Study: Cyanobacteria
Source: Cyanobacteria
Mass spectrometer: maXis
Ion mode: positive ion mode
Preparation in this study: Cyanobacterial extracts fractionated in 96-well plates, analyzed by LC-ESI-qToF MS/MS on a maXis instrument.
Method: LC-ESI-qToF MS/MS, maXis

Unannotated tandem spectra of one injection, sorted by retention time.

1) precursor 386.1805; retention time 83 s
BEGIN PEAKS
307.224	10000
308.230	3164
136.973	966
174.902	817
326.988	711
308.269	701
315.075	637
173.127	552
100.027	520
343.177	488
266.894	467
114.945	457
149.129	457
248.961	457
333.153	446
154.989	435
309.231	435
230.960	424
346.226	424
187.001	414
200.905	414
229.010	414
229.083	414
248.899	414
308.987	403
142.000	382
152.944	382
344.997	382
178.963	371
310.977	371
END PEAKS

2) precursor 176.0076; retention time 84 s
BEGIN PEAKS
97.994	10000
137.002	6797
107.000	6123
116.005	5068
146.006	4709
101.002	3674
147.003	1758
137.998	1256
134.957	1224
117.003	1193
118.012	1021
98.987	974
138.999	848
149.002	816
107.995	801
111.082	769
122.947	769
132.963	769
144.947	769
136.939	738
100.075	722
101.031	722
119.919	706
90.984	691
131.006	691
140.009	691
99.990	628
123.991	628
108.996	612
130.119	612
149.939	612
156.961	597
END PEAKS

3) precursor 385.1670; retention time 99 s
BEGIN PEAKS
307.224	10000
308.228	2925
230.957	1007
214.995	947
326.987	594
291.198	568
308.065	473
306.939	465
309.236	456
209.074	387
257.970	387
268.822	379
305.111	370
272.210	361
281.168	361
282.950	361
299.130	361
308.972	361
94.071	344
353.147	344
295.187	336
307.131	336
136.972	327
309.162	327
342.160	327
368.229	318
277.078	310
139.836	301
308.895	284
354.145	207
END PEAKS

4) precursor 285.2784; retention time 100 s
BEGIN PEAKS
189.163	10000
207.175	6313
253.215	2642
147.117	2489
133.099	1571
109.105	1516
257.249	1475
119.085	1390
137.098	1099
165.161	1085
123.116	1043
141.131	946
103.056	904
140.116	848
169.118	848
255.223	834
91.058	820
109.033	820
148.122	820
93.068	807
107.105	765
129.095	765
164.147	765
207.096	723
124.124	709
139.109	709
191.177	709
208.176	695
99.076	682
107.087	682
122.103	682
166.165	668
243.966	668
134.106	654
147.077	654
283.257	654
END PEAKS

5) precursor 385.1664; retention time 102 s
BEGIN PEAKS
307.224	10000
308.225	1572
308.972	1193
136.975	945
305.080	782
385.171	674
383.278	666
309.237	635
154.984	612
351.124	380
105.035	372
296.071	372
206.979	364
227.090	356
299.196	349
97.068	333
219.008	333
230.891	325
306.201	325
305.042	310
308.850	310
323.220	310
306.992	302
197.067	294
267.157	294
276.066	294
229.032	287
185.025	279
192.910	271
230.976	271
344.794	271
END PEAKS

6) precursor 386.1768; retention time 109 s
BEGIN PEAKS
307.224	10000
308.228	3655
136.973	887
309.233	665
306.079	569
138.976	501
214.980	501
263.097	472
309.150	463
309.021	453
230.904	434
292.902	424
295.137	424
352.886	405
386.171	405
121.938	396
259.058	396
288.071	396
310.250	396
308.968	386
187.072	376
211.102	376
271.895	376
310.974	357
232.958	347
327.226	347
382.892	347
230.963	338
309.080	338
341.178	338
384.217	338
END PEAKS

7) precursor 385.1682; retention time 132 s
BEGIN PEAKS
307.225	10000
308.226	2490
308.983	1064
321.220	1012
230.891	791
98.057	765
309.238	687
326.989	674
323.210	662
251.124	649
274.079	649
313.207	623
302.891	610
152.944	584
215.042	584
347.182	571
215.991	532
136.975	506
140.961	506
150.970	506
230.962	506
224.107	493
317.074	493
233.001	467
164.921	454
309.977	454
311.085	454
307.055	441
385.172	389
END PEAKS

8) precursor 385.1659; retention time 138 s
BEGIN PEAKS
307.223	10000
308.225	2742
136.974	1497
230.955	1099
308.968	1073
309.235	994
162.971	795
265.952	702
311.052	702
291.062	662
171.010	649
383.270	649
201.108	636
214.985	636
310.117	636
262.851	609
263.129	609
342.252	609
383.309	609
208.988	583
351.183	556
228.980	543
134.951	530
178.944	530
103.985	517
150.984	517
292.299	517
186.001	503
248.912	503
248.971	503
285.046	503
383.161	503
385.168	503
241.022	490
308.765	490
230.903	477
END PEAKS

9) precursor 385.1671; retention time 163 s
BEGIN PEAKS
307.226	10000
308.230	1376
214.989	1210
308.977	1086
247.010	825
176.993	798
102.997	770
309.983	701
154.992	646
264.976	646
305.181	633
138.981	619
329.061	619
364.751	605
274.910	591
197.051	578
241.068	578
328.076	578
331.155	578
95.096	564
136.973	550
245.046	550
248.896	550
309.232	550
111.011	536
326.866	523
162.849	509
260.903	509
310.971	509
341.124	509
345.175	509
233.001	495
264.121	495
195.106	482
369.169	482
END PEAKS

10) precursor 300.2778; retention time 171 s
BEGIN PEAKS
300.278	10000
253.217	1353
140.145	1318
207.177	1114
209.152	544
223.943	527
263.736	527
99.058	519
171.125	468
220.931	468
133.110	459
134.109	451
171.047	434
201.142	425
277.214	408
219.103	400
258.997	400
201.100	391
203.080	391
279.130	391
203.177	383
239.233	383
285.278	383
189.157	374
111.078	366
143.105	366
195.066	366
125.132	357
199.034	357
223.089	349
235.166	349
END PEAKS

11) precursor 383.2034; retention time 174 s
BEGIN PEAKS
383.204	10000
307.224	5278
381.186	2278
193.084	1237
337.166	1191
338.167	1086
239.108	950
223.097	935
207.168	890
114.093	875
293.154	875
136.975	860
298.088	860
369.176	845
125.061	814
295.151	814
307.163	814
161.099	800
225.169	800
296.160	784
230.105	769
300.129	769
195.111	739
199.106	724
259.099	724
308.230	724
365.193	724
175.076	709
279.156	709
281.195	709
292.112	709
327.107	709
149.092	694
212.057	694
275.061	679
334.178	679
END PEAKS

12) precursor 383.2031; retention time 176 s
BEGIN PEAKS
383.205	10000
307.226	8286
381.189	4236
223.094	2896
337.161	2522
221.080	1383
181.090	1326
327.163	1283
332.188	1210
365.198	1124
363.177	1052
346.182	1023
119.087	1009
207.113	864
240.087	850
136.977	836
321.177	836
176.123	807
294.198	807
183.122	764
290.148	764
222.100	750
230.075	735
318.146	735
333.172	735
141.091	720
165.097	720
179.102	720
286.062	720
285.147	706
329.168	706
358.234	706
189.092	692
308.152	692
119.018	677
259.128	677
END PEAKS

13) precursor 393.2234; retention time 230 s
BEGIN PEAKS
393.222	10000
235.130	8984
191.066	6396
289.177	3887
236.135	3125
391.205	2886
245.115	2212
205.082	1584
192.069	1420
151.035	1405
287.160	1405
250.149	1241
247.133	1226
181.083	1181
234.129	1181
219.097	1121
347.185	1091
248.132	1046
223.129	1016
206.091	956
149.030	942
192.095	942
135.085	927
222.121	912
320.047	867
173.009	837
271.046	837
375.208	822
219.138	807
315.195	807
121.028	777
206.123	777
197.789	762
229.122	762
268.066	748
301.095	748
END PEAKS

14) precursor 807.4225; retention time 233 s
BEGIN PEAKS
437.192	10000
438.198	3777
417.221	1632
415.210	1423
393.219	1404
418.232	1328
394.228	1215
453.166	1082
323.936	1006
335.143	1006
293.096	968
413.171	968
660.599	968
437.259	930
129.985	911
419.186	911
249.088	892
239.085	854
378.245	854
722.542	854
203.049	816
213.009	816
381.076	816
404.131	778
416.198	778
453.759	778
314.136	759
321.184	759
436.248	759
334.171	740
357.195	740
395.230	740
226.949	721
301.178	721
644.175	721
673.289	721
END PEAKS

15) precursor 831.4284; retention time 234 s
BEGIN PEAKS
437.194	10000
438.192	4395
417.227	1315
477.911	837
414.345	743
340.381	677
576.128	637
200.057	624
345.238	611
514.173	611
656.748	611
267.096	598
303.203	598
756.880	598
416.227	584
418.227	584
543.188	584
178.099	558
247.122	558
265.080	558
339.186	558
439.251	558
189.966	544
415.214	544
439.206	531
453.170	531
676.096	531
453.204	518
629.265	518
756.305	518
245.105	505
259.132	505
285.093	505
271.161	491
375.216	491
389.133	478
END PEAKS

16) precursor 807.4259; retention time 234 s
BEGIN PEAKS
437.193	10000
438.200	2224
393.225	2096
415.213	1453
285.157	1030
395.244	1030
193.120	974
235.133	974
580.872	974
392.213	956
416.199	956
277.002	901
429.124	901
278.897	864
340.198	864
355.160	864
181.016	845
239.098	845
265.112	845
371.153	845
405.064	827
249.151	809
373.061	809
407.121	809
498.099	809
439.210	790
103.983	772
347.193	772
207.033	754
367.263	754
395.393	754
191.035	735
339.152	735
391.202	735
453.161	735
356.159	717
END PEAKS

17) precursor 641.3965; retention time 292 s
BEGIN PEAKS
333.204	10000
331.185	3606
246.157	3560
334.208	2986
315.197	2030
356.186	1772
355.183	1697
206.130	1288
313.187	1273
288.159	1197
211.048	894
639.343	879
261.112	848
331.160	848
333.292	848
597.352	833
397.131	803
439.513	757
319.152	742
190.056	728
245.067	728
278.116	728
285.140	728
287.157	728
439.070	728
358.143	712
197.134	697
188.108	682
527.242	682
339.188	667
546.806	667
247.164	651
266.305	651
517.279	651
247.131	637
335.216	637
END PEAKS

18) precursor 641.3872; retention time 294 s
BEGIN PEAKS
333.203	10000
334.207	2625
287.163	1246
246.158	1228
315.191	1228
355.188	1202
207.099	1104
331.159	585
331.187	537
206.126	402
337.167	351
208.096	325
221.108	314
205.122	296
309.136	296
212.066	278
335.207	274
332.189	263
263.151	256
332.154	249
291.134	245
349.168	241
229.076	238
288.161	238
276.167	234
261.151	227
441.246	223
641.383	223
279.124	212
328.155	212
278.149	208
365.130	208
495.263	208
338.177	205
331.273	201
313.147	197
END PEAKS

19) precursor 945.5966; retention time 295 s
BEGIN PEAKS
331.159	10000
349.167	7329
635.378	4355
291.125	3025
211.064	2847
636.389	2520
332.161	2460
367.177	1984
309.138	1736
347.149	1726
223.062	1608
229.075	1608
251.097	1597
292.127	1409
350.175	1399
659.381	1329
423.201	1310
279.127	1240
280.129	1171
241.072	1101
487.283	1052
333.166	1022
307.158	1002
305.146	972
383.171	942
297.143	912
617.368	893
225.082	833
261.116	804
355.186	793
366.171	774
664.405	774
253.115	764
349.125	754
325.167	744
571.326	744
END PEAKS

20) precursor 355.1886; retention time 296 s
BEGIN PEAKS
355.191	10000
337.176	1423
325.181	1279
268.145	1216
349.165	1009
229.083	946
149.057	757
245.139	757
297.143	748
229.124	694
270.158	630
141.098	514
261.176	504
189.087	460
217.075	460
257.113	460
173.138	450
326.175	450
337.245	450
291.218	442
321.238	442
211.068	432
286.141	432
145.909	423
150.061	423
201.165	423
267.122	414
212.148	405
188.160	396
229.158	396
233.070	396
279.126	396
227.103	387
230.078	387
269.159	387
294.170	387
END PEAKS

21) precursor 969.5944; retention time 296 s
BEGIN PEAKS
331.159	10000
349.169	6655
291.128	4058
659.379	2800
251.096	2524
332.163	2235
211.065	2126
367.182	2104
350.172	1757
641.375	1647
309.138	1335
223.065	1292
623.367	1277
229.075	1140
355.188	1074
365.166	1067
543.299	994
571.331	987
241.078	958
463.227	827
261.113	820
572.341	791
292.136	784
368.188	784
503.267	784
660.390	762
663.369	733
279.127	690
305.138	682
657.355	668
553.318	660
337.187	653
347.146	638
445.228	638
659.444	638
473.261	624
END PEAKS

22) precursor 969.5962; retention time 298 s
BEGIN PEAKS
331.157	10000
349.167	7725
291.127	4180
332.162	3987
279.125	3015
367.182	2664
659.380	2539
309.138	2390
641.372	1931
211.064	1896
350.173	1843
543.300	1746
251.096	1729
355.187	1702
261.116	1508
221.086	1367
642.372	1296
307.121	1288
333.172	1235
663.376	1235
503.262	1208
623.359	1190
269.105	1129
292.133	1129
223.066	1031
687.382	1005
315.163	979
229.074	944
325.128	934
665.403	934
657.353	908
463.233	891
237.085	838
348.168	820
643.358	811
205.082	803
END PEAKS

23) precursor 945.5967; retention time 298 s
BEGIN PEAKS
331.158	10000
349.169	6362
291.127	2319
307.156	2238
223.064	2207
332.159	1686
635.383	1670
229.074	1559
279.126	1521
241.078	1484
211.062	1410
325.169	1208
641.372	1089
269.104	1036
365.158	910
659.378	858
273.117	835
347.153	820
261.118	806
350.171	783
367.174	783
543.299	723
503.260	701
395.170	686
307.120	671
571.321	671
623.364	656
287.114	619
239.100	589
463.240	589
225.079	582
544.309	582
263.095	574
343.169	574
642.373	574
481.279	567
END PEAKS

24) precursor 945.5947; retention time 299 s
BEGIN PEAKS
331.157	10000
349.168	6411
291.127	2896
211.064	2817
332.159	2391
251.094	2087
635.384	1982
350.170	1965
229.074	1852
279.128	1843
503.266	1661
641.373	1609
309.137	1339
307.155	1331
367.178	1191
325.165	1104
543.292	1096
261.115	1069
365.167	1069
423.201	1044
223.062	1035
199.069	895
297.132	870
241.075	835
225.077	826
636.380	791
308.123	782
195.069	739
355.180	739
637.374	739
273.115	721
347.150	721
348.156	713
197.046	704
337.179	704
463.232	704
END PEAKS

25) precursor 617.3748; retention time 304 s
BEGIN PEAKS
333.204	10000
309.203	6177
207.098	5054
307.224	4834
315.193	2900
331.160	1852
247.136	1469
334.210	1313
310.211	1122
208.101	775
206.127	723
264.137	642
207.133	627
335.206	598
316.204	539
209.048	457
252.109	450
297.212	421
310.271	421
305.202	413
349.165	413
155.086	399
181.056	399
343.166	399
187.113	391
291.195	391
195.111	384
233.092	384
229.077	369
287.166	369
347.156	362
126.980	354
167.079	354
279.089	354
296.146	354
371.179	354
END PEAKS

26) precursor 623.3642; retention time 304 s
BEGIN PEAKS
315.193	10000
334.208	5068
207.099	3667
333.203	3420
309.204	2681
208.104	2588
248.137	2480
310.205	2142
331.159	1833
335.213	1694
287.155	1541
623.355	1479
275.201	1464
316.199	1417
288.173	1202
263.129	1171
337.105	1125
247.133	1094
237.202	878
351.207	878
438.191	847
541.287	832
249.133	817
277.101	817
335.147	817
157.102	786
234.193	786
145.101	770
334.252	770
181.019	755
223.068	755
516.169	755
356.158	740
310.057	724
331.948	724
209.111	709
END PEAKS

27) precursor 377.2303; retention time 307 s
BEGIN PEAKS
377.231	10000
235.131	5728
360.225	1516
331.186	1434
251.123	1047
236.138	981
249.148	839
359.221	825
194.130	691
333.199	639
362.239	639
189.089	624
332.198	624
349.169	609
361.233	550
275.164	535
375.268	520
165.087	513
149.063	468
195.097	461
223.132	438
233.080	431
281.141	424
215.071	409
319.179	409
336.829	409
223.062	401
278.149	386
120.086	379
127.126	379
227.030	379
333.174	379
353.762	379
299.200	371
204.114	364
239.184	364
END PEAKS

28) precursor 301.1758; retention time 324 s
BEGIN PEAKS
301.174	10000
299.195	970
147.119	682
189.159	675
143.090	661
281.192	654
133.102	640
223.150	582
183.120	568
251.149	503
159.117	481
241.161	431
207.175	424
157.137	417
93.070	410
193.108	402
239.181	402
128.070	395
134.110	395
165.127	395
181.108	381
187.113	381
237.183	374
264.191	374
221.086	367
131.086	359
173.133	359
199.109	359
182.113	352
197.130	352
191.108	345
141.069	338
105.926	331
230.095	331
253.225	331
151.108	323
END PEAKS

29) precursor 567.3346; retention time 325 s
BEGIN PEAKS
279.104	10000
567.336	9312
279.194	7139
535.307	5679
311.130	5142
297.116	2817
329.140	2445
280.108	2369
536.311	1987
195.008	1736
207.085	1528
233.099	1517
342.149	1495
234.103	1376
309.201	1376
298.119	1354
565.348	1179
231.085	1157
502.276	1103
165.036	983
317.148	928
534.295	906
209.025	884
278.096	840
214.003	829
315.190	797
313.169	786
296.124	775
312.137	753
209.062	742
193.068	710
195.046	688
535.363	644
237.122	633
228.065	622
229.067	622
END PEAKS

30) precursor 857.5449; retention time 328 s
BEGIN PEAKS
301.176	10000
857.545	2917
302.181	2235
295.156	1383
579.360	1016
551.359	694
313.168	619
573.339	501
574.346	501
349.173	405
587.349	397
296.162	385
605.373	372
263.132	343
343.117	330
603.352	305
580.355	288
303.176	284
331.156	255
273.837	238
132.106	230
162.169	221
281.139	221
344.129	213
465.246	213
416.937	209
289.149	205
294.153	196
301.247	196
845.479	196
342.204	188
839.558	188
169.022	184
206.026	184
359.089	184
493.281	184
END PEAKS
